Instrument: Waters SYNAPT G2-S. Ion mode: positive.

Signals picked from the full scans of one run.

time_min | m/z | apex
0.30 | 118.062 | 2.7e2
0.36 | 228.237 | 3.3e2
0.36 | 211.148 | 3.1e2
0.36 | 911.327 | 2.9e2
0.36 | 716.216 | 2.6e2
0.36 | 430.414 | 2.5e2
0.40 | 391.300 | 2.1e2
0.48 | 843.741 | 3.2e2
0.52 | 505.136 | 2.8e2
0.52 | 202.184 | 2.8e2
0.52 | 181.034 | 2.1e2
0.55 | 772.293 | 3.3e2
0.55 | 164.129 | 3.0e2
0.55 | 445.142 | 2.7e2
0.55 | 949.360 | 2.0e2
0.55 | 341.831 | 1.4e2
0.58 | 523.508 | 3.3e2
0.58 | 286.318 | 3.2e2
0.62 | 927.264 | 3.1e2
0.62 | 346.325 | 3.0e2
0.62 | 267.007 | 2.1e2
0.65 | 177.129 | 2.9e2
0.65 | 351.113 | 2.5e2
0.65 | 163.076 | 2.4e2
0.65 | 350.865 | 2.2e2
0.65 | 538.524 | 1.9e2
0.71 | 402.376 | 3.2e2
0.71 | 381.097 | 3.1e2
0.71 | 198.870 | 2.9e2
0.71 | 282.863 | 1.9e2
0.74 | 335.357 | 3.0e2
0.74 | 170.129 | 2.8e2
0.77 | 712.280 | 2.6e2
0.77 | 332.940 | 2.6e2
0.77 | 846.322 | 2.4e2
0.80 | 832.748 | 3.1e2
0.80 | 705.173 | 2.6e2
0.80 | 947.356 | 2.1e2
0.84 | 153.113 | 3.3e2
0.84 | 136.086 | 2.8e2
0.84 | 461.176 | 2.5e2
0.84 | 100.954 | 2.2e2
0.84 | 414.287 | 2.2e2
0.89 | 786.305 | 3.3e2
0.89 | 228.239 | 3.1e2
0.89 | 381.267 | 2.9e2
0.89 | 207.037 | 2.8e2
0.89 | 327.392 | 2.1e2
0.93 | 233.077 | 3.0e2
0.93 | 733.193 | 3.0e2
0.93 | 790.700 | 2.3e2
0.93 | 632.152 | 2.3e2
0.93 | 337.119 | 2.2e2
0.96 | 306.321 | 3.1e2
0.96 | 854.236 | 2.9e2
0.96 | 540.195 | 2.8e2
0.96 | 110.069 | 2.6e2
0.96 | 796.795 | 2.3e2
0.96 | 270.325 | 2.1e2
0.99 | 430.270 | 1.8e2
1.03 | 243.294 | 2.6e2
1.03 | 901.830 | 2.4e2
1.06 | 326.978 | 3.1e2
1.06 | 640.629 | 2.2e2
1.06 | 342.031 | 2.1e2
1.11 | 616.502 | 2.5e2
1.11 | 815.710 | 2.5e2
1.11 | 367.847 | 2.2e2
1.11 | 663.502 | 1.5e2
1.18 | 1133.404 | 2.3e2
1.18 | 163.075 | 2.2e2
1.21 | 857.761 | 2.8e2
1.21 | 170.129 | 2.4e2
1.21 | 107.965 | 1.7e2
1.21 | 300.833 | 1.7e2
1.25 | 431.109 | 2.5e2
1.28 | 286.320 | 3.1e2
1.28 | 707.178 | 2.7e2
1.33 | 515.266 | 3.2e2
1.33 | 338.813 | 2.7e2
1.33 | 371.116 | 2.0e2
1.37 | 214.844 | 3.3e2
1.37 | 110.068 | 3.1e2
1.37 | 332.906 | 2.8e2
1.37 | 699.267 | 2.1e2
1.37 | 631.150 | 1.6e2
1.43 | 219.192 | 3.2e2
1.43 | 179.036 | 3.0e2
1.43 | 803.711 | 2.9e2
1.43 | 166.088 | 2.8e2
1.43 | 445.108 | 2.8e2
1.43 | 615.221 | 2.4e2
1.43 | 603.566 | 1.7e2
1.50 | 468.806 | 2.7e2
1.50 | 158.097 | 2.6e2
1.50 | 339.821 | 1.9e2
1.55 | 228.274 | 2.7e2
1.55 | 237.084 | 2.6e2
1.59 | 1059.370 | 3.2e2
1.59 | 328.094 | 3.1e2
1.59 | 1133.415 | 2.1e2
1.62 | 501.310 | 2.7e2
1.62 | 346.362 | 2.0e2
1.62 | 170.129 | 2.0e2
1.62 | 240.239 | 1.7e2
1.65 | 698.265 | 3.3e2
1.65 | 552.542 | 2.4e2
1.65 | 259.289 | 2.3e2
1.65 | 124.962 | 2.0e2
1.69 | 217.109 | 2.4e2
1.69 | 341.832 | 2.1e2
1.74 | 542.591 | 2.2e2
1.78 | 824.831 | 3.2e2
1.78 | 712.275 | 3.0e2
1.78 | 733.188 | 2.6e2
1.78 | 538.525 | 2.6e2
1.78 | 125.080 | 2.5e2
1.78 | 402.381 | 1.9e2
1.81 | 341.035 | 2.9e2
1.81 | 376.377 | 2.5e2
1.81 | 445.108 | 2.4e2
1.87 | 197.131 | 3.0e2
1.87 | 398.790 | 2.8e2
1.87 | 431.107 | 2.6e2
1.87 | 159.970 | 2.5e2
1.87 | 542.601 | 2.0e2
1.91 | 332.371 | 3.3e2
1.96 | 837.299 | 3.1e2
1.96 | 565.553 | 2.4e2
1.96 | 614.212 | 1.7e2
2.00 | 327.396 | 2.4e2
2.00 | 342.033 | 2.1e2
2.03 | 100.953 | 2.2e2
2.06 | 789.699 | 2.8e2
2.06 | 358.382 | 2.0e2
2.06 | 107.964 | 1.6e2
2.09 | 402.434 | 3.2e2
2.09 | 416.059 | 3.1e2
2.09 | 549.519 | 2.8e2
2.09 | 712.256 | 2.7e2
2.09 | 577.551 | 2.1e2
2.13 | 309.881 | 3.2e2
2.13 | 663.498 | 3.1e2
2.13 | 105.951 | 2.8e2
2.13 | 282.859 | 2.8e2
2.13 | 451.828 | 2.8e2
2.13 | 846.319 | 2.2e2
2.18 | 763.267 | 2.8e2
2.18 | 327.216 | 2.2e2
2.18 | 207.036 | 2.1e2
2.18 | 367.843 | 1.9e2
2.25 | 843.744 | 2.6e2
2.25 | 408.384 | 2.2e2
2.28 | 522.630 | 3.1e2
2.28 | 753.285 | 2.8e2
2.28 | 695.236 | 2.3e2
2.28 | 810.810 | 1.7e2
2.28 | 712.285 | 1.5e2
2.31 | 119.976 | 3.0e2
2.31 | 519.172 | 2.9e2
2.31 | 351.113 | 2.8e2
2.31 | 316.295 | 2.6e2
2.31 | 873.787 | 2.6e2
2.31 | 346.361 | 2.4e2
2.31 | 869.763 | 2.3e2
2.37 | 539.199 | 3.3e2
2.37 | 706.180 | 3.2e2
2.37 | 772.292 | 3.2e2
2.37 | 186.995 | 2.9e2
2.37 | 270.322 | 2.5e2
2.40 | 297.831 | 3.2e2
2.40 | 431.109 | 2.8e2
2.44 | 333.000 | 2.6e2
2.44 | 122.939 | 2.5e2
2.44 | 332.942 | 1.8e2
2.47 | 364.337 | 1.8e2
2.50 | 712.273 | 3.2e2
2.54 | 461.179 | 3.2e2
2.54 | 819.730 | 3.1e2
2.54 | 843.742 | 2.8e2
2.59 | 552.542 | 3.2e2
2.59 | 242.871 | 3.1e2
2.59 | 773.295 | 2.6e2
2.66 | 332.320 | 2.9e2
2.66 | 738.294 | 2.8e2
2.66 | 170.097 | 2.6e2
2.66 | 158.097 | 2.0e2
2.69 | 197.130 | 2.8e2
2.69 | 887.811 | 2.4e2
2.69 | 306.265 | 1.9e2
2.69 | 515.268 | 1.9e2
2.69 | 335.143 | 1.8e2
2.69 | 722.558 | 1.5e2
2.72 | 202.182 | 2.8e2
2.72 | 1131.429 | 2.8e2
2.72 | 366.841 | 2.7e2
2.76 | 283.057 | 2.1e2
2.81 | 430.413 | 2.8e2
2.81 | 214.845 | 2.8e2
2.81 | 119.977 | 2.7e2
